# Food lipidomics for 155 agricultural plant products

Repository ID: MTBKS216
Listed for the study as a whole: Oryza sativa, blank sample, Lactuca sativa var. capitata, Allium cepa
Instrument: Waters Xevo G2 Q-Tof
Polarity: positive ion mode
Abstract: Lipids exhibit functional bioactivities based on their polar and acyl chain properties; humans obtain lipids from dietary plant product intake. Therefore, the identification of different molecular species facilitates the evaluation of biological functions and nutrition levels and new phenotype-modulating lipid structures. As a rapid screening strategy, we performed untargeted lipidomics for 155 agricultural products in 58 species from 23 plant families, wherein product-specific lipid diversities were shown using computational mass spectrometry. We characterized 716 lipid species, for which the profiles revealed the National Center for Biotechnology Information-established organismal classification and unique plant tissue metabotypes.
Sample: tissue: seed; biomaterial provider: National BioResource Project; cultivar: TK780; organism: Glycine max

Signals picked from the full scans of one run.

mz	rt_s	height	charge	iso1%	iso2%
838.797	563	5.6e2	-	-	-
981.862	565	9.6e2	-	-	-
895.769	567	1.8e3	-	-	-
873.768	567	1.8e3	-	-	-
870.747	567	1.2e3	-	-	-
911.757	567	9.9e2	-	-	-
1020.709	567	6.3e2	-	-	-
998.872	569	2.5e3	-	-	-
1000.876	569	1.8e3	-	-	-
984.869	569	1.8e3	-	-	-
929.506	569	1.7e3	-	-	-
929.571	569	1.6e3	-	-	-
929.155	569	1.4e3	-	-	-
1013.881	569	6.0e2	-	-	-
1003.903	571	1.0e3	-	-	-
682.636	571	6.8e2	-	-	-
149.931	573	1.6e3	-	-	-
427.377	573	1.3e3	-	-	-
1016.884	573	1.0e3	-	-	-
228.198	575	1.2e3	-	-	-
976.775	575	1.2e3	-	-	-
129.102	575	9.1e2	-	-	-
1002.906	575	7.2e2	-	-	-
211.132	575	6.4e2	-	-	-
151.097	575	6.1e2	-	-	-
1009.920	577	9.7e2	-	-	-
714.504	577	6.7e2	-	-	-
831.715	579	1.2e3	-	-	-
1046.719	579	9.2e2	-	-	-
849.767	579	8.8e2	-	-	-
989.868	582	8.5e2	-	-	-
188.967	582	6.0e2	-	-	-
983.864	584	2.3e3	-	-	-
984.884	584	2.2e3	-	-	-
978.859	584	1.3e3	-	-	-
888.817	584	9.5e2	-	-	-
887.804	584	9.4e2	-	-	-
904.338	584	8.0e2	-	-	-
962.897	584	6.6e2	-	-	-
910.813	586	1.9e3	-	-	-
